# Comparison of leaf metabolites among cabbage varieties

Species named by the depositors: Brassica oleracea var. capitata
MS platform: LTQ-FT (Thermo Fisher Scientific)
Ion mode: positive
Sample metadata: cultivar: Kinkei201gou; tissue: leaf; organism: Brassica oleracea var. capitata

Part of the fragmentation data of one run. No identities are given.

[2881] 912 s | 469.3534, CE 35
{463.181 18 | 460.900 15 | 459.742 55 | 452.130 24 | 451.051 100 | 433.908 14 | 429.168 15 | 426.305 21 | 423.070 19 | 422.034 24 | 410.671 24 | 409.440 22 | 392.212 17 | 387.294 16 | 378.103 22 | 363.960 13 | 339.084 27 | 315.138 18}

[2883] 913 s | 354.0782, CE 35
{279.027 9 | 225.050 100 | 207.983 13 | 177.134 8}

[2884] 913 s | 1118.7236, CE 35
{537.146 100}

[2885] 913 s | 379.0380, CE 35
{310.964 100 | 309.983 34}

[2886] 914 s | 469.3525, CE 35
{459.853 53 | 456.807 30 | 453.550 76 | 451.229 100 | 437.846 64 | 436.448 45 | 432.367 30 | 424.369 25 | 418.078 63 | 410.051 44 | 403.834 43 | 381.432 22 | 377.214 23 | 376.252 33 | 363.862 33 | 340.099 30 | 329.031 25 | 288.044 33}

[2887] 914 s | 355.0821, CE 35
{280.034 5 | 279.061 9 | 226.045 38 | 225.053 100 | 208.922 4 | 207.931 11 | 177.039 8}

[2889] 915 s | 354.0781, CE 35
{279.034 10 | 225.048 100 | 208.020 13 | 177.030 8}

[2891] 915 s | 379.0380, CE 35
{310.941 100 | 309.977 30}

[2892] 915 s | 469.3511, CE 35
{460.680 100 | 451.309 88 | 441.198 69 | 418.453 43 | 405.139 48 | 403.470 41 | 398.303 31 | 391.196 31 | 368.037 20 | 364.342 66 | 315.837 22 | 307.813 18 | 303.834 50 | 291.988 24 | 278.757 22 | 244.143 19 | 202.990 24 | 156.049 21}

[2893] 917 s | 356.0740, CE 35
{281.105 10 | 280.074 4 | 226.995 100 | 226.000 29 | 224.988 23 | 209.962 11 | 209.133 4 | 179.047 4 | 177.073 5}

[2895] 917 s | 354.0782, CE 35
{279.060 10 | 224.995 100 | 207.948 13 | 177.053 8}

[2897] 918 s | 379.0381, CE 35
{311.034 100 | 310.059 38}

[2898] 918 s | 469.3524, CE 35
{450.993 37 | 441.171 50 | 433.177 26 | 424.048 34 | 421.755 53 | 417.354 52 | 410.194 47 | 407.382 28 | 395.033 58 | 391.920 38 | 391.235 48 | 382.002 44 | 374.762 32 | 370.076 37 | 365.239 25 | 307.277 34 | 288.798 100 | 160.007 32}

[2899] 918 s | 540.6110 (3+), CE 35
{736.367 28 | 559.683 22 | 531.804 33 | 530.813 27 | 524.548 45 | 523.241 36 | 512.936 22 | 505.746 21 | 496.554 31 | 412.354 16 | 409.085 100 | 379.391 53 | 347.342 25 | 346.204 24 | 307.928 27 | 292.971 18 | 253.152 23 | 166.033 29}

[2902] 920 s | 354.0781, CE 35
{278.999 12 | 225.059 100 | 207.931 11 | 177.117 7}

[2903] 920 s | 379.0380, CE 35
{310.952 100 | 310.037 44}

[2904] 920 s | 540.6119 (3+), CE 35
{810.209 12 | 736.963 15 | 673.355 10 | 663.002 10 | 524.488 9 | 523.153 22 | 483.367 18 | 467.293 11 | 421.424 9 | 419.962 21 | 410.440 14 | 409.170 100 | 398.406 11 | 379.186 25 | 283.411 14 | 253.167 20 | 174.034 13 | 166.049 9}

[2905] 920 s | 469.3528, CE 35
{459.897 35 | 451.540 26 | 450.863 87 | 415.271 24 | 411.796 65 | 408.997 38 | 405.824 32 | 405.073 58 | 394.074 100 | 391.957 34 | 387.155 23 | 353.099 28 | 340.179 33 | 339.034 43 | 319.885 59 | 307.137 23 | 263.812 42 | 258.957 30}

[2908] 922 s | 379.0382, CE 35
{310.935 100 | 309.924 31}

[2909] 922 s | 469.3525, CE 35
{450.939 100 | 447.746 24 | 435.361 20 | 429.064 17 | 422.916 27 | 420.950 19 | 418.063 17 | 415.945 18 | 411.694 30 | 405.044 32 | 402.948 17 | 397.150 22 | 364.019 23 | 352.920 24 | 340.161 19 | 311.298 17 | 307.101 42 | 212.230 17}

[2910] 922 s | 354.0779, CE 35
{279.003 11 | 224.975 100 | 208.010 13 | 177.181 7}

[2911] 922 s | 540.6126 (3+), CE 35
{1037.181 29 | 736.243 77 | 679.804 53 | 570.684 40 | 531.011 53 | 522.855 100 | 509.465 40 | 486.101 41 | 481.282 30 | 471.938 32 | 409.303 75 | 406.005 33 | 396.221 44 | 384.197 28 | 379.146 62 | 378.138 57 | 350.203 33 | 286.236 27}

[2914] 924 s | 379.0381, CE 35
{310.975 100 | 310.005 29}

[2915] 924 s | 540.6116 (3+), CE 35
{788.529 14 | 736.534 100 | 666.020 9 | 641.587 14 | 572.466 17 | 523.218 13 | 522.550 11 | 508.518 35 | 482.047 27 | 476.461 20 | 419.340 26 | 411.172 13 | 409.276 54 | 379.288 23 | 350.249 10 | 318.294 9 | 316.496 11 | 199.234 12}

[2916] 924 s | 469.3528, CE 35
{452.285 27 | 451.310 100 | 439.474 14 | 438.428 37 | 435.216 14 | 433.061 12 | 422.890 33 | 410.823 22 | 409.931 12 | 405.270 9 | 403.372 12 | 393.389 17 | 391.016 12 | 388.304 20 | 378.998 13 | 346.358 10 | 307.109 18 | 203.199 17}

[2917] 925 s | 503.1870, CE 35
{390.173 6 | 324.102 100 | 230.179 4}

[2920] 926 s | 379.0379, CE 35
{310.959 100 | 309.985 32}

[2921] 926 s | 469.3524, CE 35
{460.101 55 | 452.331 91 | 451.552 49 | 440.950 63 | 438.653 64 | 425.890 48 | 417.666 59 | 397.169 35 | 395.319 31 | 394.098 100 | 389.128 28 | 380.903 69 | 377.142 22 | 348.784 18 | 329.281 40 | 321.181 23 | 297.239 35 | 271.329 21}

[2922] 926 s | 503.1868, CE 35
{390.139 6 | 324.141 100}

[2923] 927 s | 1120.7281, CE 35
{1093.609 40 | 1077.802 21 | 1010.511 61 | 1008.023 26 | 992.435 17 | 990.168 24 | 989.532 32 | 987.714 15 | 964.009 17 | 889.880 100 | 878.015 14 | 784.555 20 | 781.322 11 | 765.721 24 | 674.860 43 | 654.203 13 | 571.521 37 | 432.466 15}
